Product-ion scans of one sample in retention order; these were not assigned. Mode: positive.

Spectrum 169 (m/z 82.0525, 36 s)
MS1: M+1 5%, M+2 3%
82.053 / 999; 73.892 / 83; 68.902 / 72; 55.038 / 825; 54.034 / 217

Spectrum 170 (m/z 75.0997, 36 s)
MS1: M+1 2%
75.100 / 999

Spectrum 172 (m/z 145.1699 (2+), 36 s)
145.170 / 180; 121.966 / 228; 100.112 / 999; 89.060 / 29; 72.081 / 51
62.929 / 27; 58.065 / 539; 57.070 / 20

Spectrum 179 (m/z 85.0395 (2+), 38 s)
85.076 / 25; 85.040 / 999

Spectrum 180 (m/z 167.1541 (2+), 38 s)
167.154 / 999; 139.123 / 20; 125.107 / 48; 125.082 / 576; 124.112 / 50
122.096 / 130; 112.112 / 24; 96.081 / 15; 70.065 / 20

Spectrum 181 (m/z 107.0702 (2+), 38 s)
91.054 / 37; 89.060 / 235; 79.054 / 59; 66.034 / 999

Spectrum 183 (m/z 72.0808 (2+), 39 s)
72.081 / 999; 57.058 / 36; 55.055 / 89; 55.042 / 38; 54.034 / 11

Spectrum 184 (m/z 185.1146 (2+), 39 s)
185.115 / 863; 168.138 / 183; 142.123 / 240; 141.139 / 840; 114.091 / 651
112.100 / 93; 98.097 / 245; 74.096 / 531; 72.081 / 999; 70.065 / 156

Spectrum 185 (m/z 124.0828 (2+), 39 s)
83.060 / 999; 83.056 / 244

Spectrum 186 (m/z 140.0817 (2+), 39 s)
140.082 / 429; 122.071 / 243; 99.055 / 460; 98.071 / 504; 81.021 / 70
72.081 / 45; 70.065 / 23; 58.029 / 999; 57.045 / 68

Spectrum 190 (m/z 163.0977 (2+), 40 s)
163.098 / 364; 140.082 / 47; 136.087 / 39; 122.071 / 643; 89.060 / 102
82.052 / 34; 81.045 / 696; 57.070 / 130; 55.055 / 57; 54.034 / 999

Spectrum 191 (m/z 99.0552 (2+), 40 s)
99.055 / 999; 82.065 / 54; 82.048 / 188; 72.044 / 241; 71.060 / 37
58.065 / 37; 58.053 / 58; 58.029 / 413; 57.045 / 230; 56.050 / 58

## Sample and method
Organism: Mus musculus
Mass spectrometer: Thermo Exactive Plus Orbitrap
Treatment: medium control (no LPS, complete medium)
Genotype: wild type
Time: 9 h
Method: HILIC, positive mode
Material: bone marrow-derived macrophages
Sample: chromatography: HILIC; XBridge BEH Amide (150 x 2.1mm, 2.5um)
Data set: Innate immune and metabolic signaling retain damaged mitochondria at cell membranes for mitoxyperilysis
